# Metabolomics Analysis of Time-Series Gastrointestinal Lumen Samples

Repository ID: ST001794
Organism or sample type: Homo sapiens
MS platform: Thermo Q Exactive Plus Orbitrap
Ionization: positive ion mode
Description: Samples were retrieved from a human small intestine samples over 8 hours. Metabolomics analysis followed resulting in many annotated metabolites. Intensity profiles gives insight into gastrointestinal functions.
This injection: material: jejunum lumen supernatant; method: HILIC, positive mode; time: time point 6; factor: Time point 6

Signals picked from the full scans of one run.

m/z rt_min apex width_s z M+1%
416.3017 5.60 2.2e5 5 - -
130.0828 5.60 1.7e5 2 - -
508.3411 5.61 6.3e5 2 1 29
60.0447 5.62 1.0e6 5 - -
184.0739 5.62 5.1e5 2 - -
124.3365 5.62 4.0e5 2 - -
465.2510 5.62 3.9e5 3 - -
478.3300 5.62 2.5e5 2 - -
499.4020 5.62 1.6e5 2 - -
124.0856 5.63 1.6e6 2 - -
124.3335 5.63 7.6e5 2 - -
540.3788 5.63 6.9e5 2 1 33
534.2972 5.63 5.9e5 3 1 34
124.0873 5.63 4.6e5 14 - -
125.0002 5.63 3.3e5 2 - -
98.9844 5.63 3.2e5 2 - -
304.1782 5.63 2.1e5 7 - -
402.2854 5.63 1.9e5 3 - -
77.9951 5.63 1.8e5 3 - -
74.0966 5.63 1.7e6 2 - -
358.2710 5.63 5.3e5 3 - -
86.0966 5.63 1.7e5 3 - -
436.1979 5.64 3.4e5 2 - -
516.3064 5.64 2.8e5 2 1 24
142.0042 5.64 2.3e5 7 - -
252.0873 5.64 2.0e5 3 - -
274.2750 5.65 2.1e5 18 - -
558.3474 5.66 1.5e6 2 1 35
540.3370 5.66 1.3e6 2 1 38
522.3261 5.66 1.1e6 2 1 30
504.3156 5.66 7.1e5 2 1 35
63.9289 5.66 2.5e5 2 - -
214.0676 5.66 1.8e5 10 - -
169.2575 5.66 1.7e6 3 - -
603.4055 5.66 1.3e6 2 1 34
611.1989 5.66 1.2e6 3 1 30
648.4642 5.66 8.4e5 2 - -
214.0314 5.66 6.7e5 4 1 7
66.1156 5.66 6.7e5 4 - -
580.3295 5.66 6.2e5 2 1 45
431.3853 5.66 4.4e5 28 - -
68.1297 5.66 4.3e5 4 - -
346.1505 5.66 3.9e5 3 - -
478.2943 5.66 3.5e5 1 - -
303.0872 5.66 2.0e5 2 - -
449.1456 5.66 1.9e5 2 - -
339.3461 5.66 1.8e5 3 - -
86.1294 5.66 1.6e5 2 - -
526.2660 5.67 6.4e5 2 1 27
359.1824 5.67 5.3e5 2 - -
84.1261 5.67 4.2e5 4 1 12
656.2567 5.67 2.8e5 2 - -
492.3096 5.67 2.5e5 3 - -
134.0604 5.67 2.5e5 2 - -
404.1927 5.67 2.0e5 2 - -
376.1612 5.67 1.8e5 3 - -
633.1805 5.67 1.6e5 2 - -
76.0759 5.68 1.1e6 2 - -
60.0448 5.69 9.8e5 2 - -
199.0832 5.69 5.9e5 3 - -
160.2011 5.69 2.8e5 3 - -
181.0726 5.69 2.4e5 3 - -
552.2089 5.69 1.9e5 2 - -
60.0578 5.69 1.7e5 15 - -
330.2648 5.69 1.6e5 2 - -
432.1875 5.70 2.8e5 4 - -
563.2115 5.70 2.8e5 3 - -
490.2918 5.70 2.4e5 2 - -
76.0759 5.71 2.3e6 2 1 2
214.0349 5.71 6.2e5 4 - -
279.1711 5.71 4.3e5 3 1 16
558.2562 5.71 3.4e5 4 1 26
370.1844 5.71 3.2e5 2 - -
219.0844 5.71 2.4e5 8 - -
586.2877 5.71 1.8e5 3 1 43
247.1448 5.71 6.1e5 2 - -
214.1499 5.71 5.5e5 3 - -
180.0883 5.71 3.9e5 3 - -
356.1688 5.71 2.0e5 2 - -
334.1132 5.71 1.7e5 3 - -
77.0388 5.73 1.7e6 21 - -
76.0759 5.73 1.6e6 2 1 3
338.1820 5.73 2.2e5 3 - -
556.3320 5.74 8.3e5 2 1 37
578.3142 5.74 2.1e5 2 - -
343.1372 5.74 1.8e5 3 - -
464.3019 5.75 1.9e6 4 1 31
60.0448 5.75 1.0e6 4 - -
88.1123 5.75 1.0e6 9 - -
110.0604 5.75 2.9e5 4 - -
198.1773 5.75 1.9e5 9 - -
118.0869 5.76 5.5e5 3 - -
486.2839 5.76 4.4e5 5 1 37
270.1558 5.76 2.2e5 4 - -
204.0874 5.76 1.7e5 10 - -
214.1460 5.77 6.7e5 14 - -
275.1110 5.77 6.4e5 4 1 11
528.3005 5.77 3.4e5 3 1 22
531.3111 5.77 2.2e5 3 - -
291.0850 5.77 1.6e5 4 - -
481.3284 5.77 7.1e5 3 - -
509.3602 5.77 4.0e5 5 - -
298.1869 5.77 3.2e5 4 - -
446.2916 5.77 2.3e5 3 - -
60.0448 5.78 9.9e5 4 - -
253.1290 5.78 1.8e5 3 - -
508.3398 5.78 1.6e5 4 - -
279.1712 5.79 1.9e6 3 1 19
247.1674 5.79 6.9e5 64 - -
411.1636 5.79 5.4e5 3 1 24
480.3333 5.79 2.2e5 3 - -
462.3225 5.79 2.1e5 3 - -
301.1532 5.79 1.7e5 2 - -
406.2084 5.80 4.6e5 3 1 28
103.9558 5.80 2.9e5 30 - -
227.1280 5.80 2.4e5 2 - -
299.0746 5.80 2.2e5 4 - -
126.0666 5.80 2.0e5 3 - -
118.0865 5.80 6.9e5 5 - -
434.2395 5.80 4.5e5 3 1 16
427.1375 5.80 1.9e5 3 - -
102.1280 5.81 1.1e6 5 - -
466.2998 5.81 6.8e5 2 1 36
482.3255 5.81 6.2e5 2 1 42
135.1019 5.81 5.4e5 32 - -
287.0746 5.81 2.9e5 4 - -
322.1506 5.81 2.2e5 3 - -
310.1508 5.81 1.9e5 3 - -
581.2942 5.81 6.2e5 2 1 31
501.3370 5.81 2.4e5 2 - -
294.1192 5.81 1.7e5 3 - -
84.0810 5.82 5.9e5 3 - -
72.0810 5.82 2.3e5 20 - -
533.3459 5.82 2.1e5 2 - -
466.3179 5.82 1.8e5 3 1 30
90.0916 5.83 1.6e6 4 1 5
475.2928 5.83 1.5e6 3 1 27
480.3099 5.83 7.6e5 2 1 24
497.2748 5.83 3.9e5 3 1 32
210.1244 5.83 3.7e5 3 - -
203.0155 5.83 2.1e5 3 - -
513.2494 5.83 1.9e5 2 - -
181.0337 5.83 1.6e5 2 - -
74.0967 5.84 1.7e6 3 - -
60.0641 5.84 5.3e5 14 - -
101.0793 5.84 5.1e5 6 - -
198.1774 5.84 1.8e5 7 - -
468.3097 5.84 2.1e5 2 - -
88.1123 5.85 9.3e5 4 - -
60.0578 5.85 1.7e5 6 - -
478.2943 5.86 1.2e6 2 1 23
102.1280 5.86 1.0e6 4 - -
77.0387 5.87 1.6e6 6 1 8
146.9807 5.87 1.1e6 26 - -
214.0321 5.87 6.8e5 13 - -
488.2762 5.87 4.4e5 2 1 34
142.0041 5.87 1.7e5 5 - -
454.2940 5.88 1.5e6 2 1 21
100.0508 5.88 3.4e5 3 - -
444.3808 5.88 2.4e5 35 - -
476.2772 5.88 2.2e5 2 - -
498.2900 5.88 1.7e5 2 - -
232.1549 5.88 1.6e5 3 - -
84.0810 5.88 6.5e5 8 - -
60.0641 5.88 4.6e5 8 - -
130.0979 5.89 1.2e6 4 - -
60.0448 5.89 1.0e6 4 1 4
113.1076 5.89 2.5e5 23 - -
344.2554 5.90 6.6e5 6 1 24
554.3928 5.90 4.0e5 3 1 30
313.1555 5.90 2.1e5 3 - -
419.1534 5.92 1.8e6 2 1 18
414.1981 5.92 1.4e6 2 1 19
263.0769 5.92 6.8e5 6 - -
442.2296 5.92 4.4e5 2 1 30
435.1276 5.92 4.3e5 2 - -
609.1830 5.92 4.1e5 2 1 34
61.0400 5.92 3.8e5 12 - -
308.1350 5.92 2.8e5 6 - -
285.0590 5.92 1.8e5 6 - -
166.0728 5.93 8.4e5 3 - -
356.1687 5.93 2.7e5 3 - -
320.0974 5.93 2.4e5 3 - -
342.1531 5.93 2.3e5 3 - -
118.0865 5.94 9.4e5 4 - -
88.1123 5.94 9.1e5 4 - -
214.1093 5.94 2.7e5 42 - -
60.0578 5.94 1.7e5 23 - -
102.1280 5.94 1.1e6 4 - -
60.0448 5.94 8.9e5 3 - -
214.1504 5.94 4.4e5 3 - -
241.2043 5.95 2.2e6 2 2 27
277.1191 5.95 2.4e5 3 - -
198.1772 5.95 1.7e5 3 - -
88.1123 5.97 8.7e5 7 - -
152.0572 5.97 1.7e5 2 - -
129.0774 5.97 1.7e5 3 - -
102.1280 5.97 1.1e6 5 - -
443.3242 5.97 1.8e5 2 - -
112.0508 5.98 6.2e5 1 - -
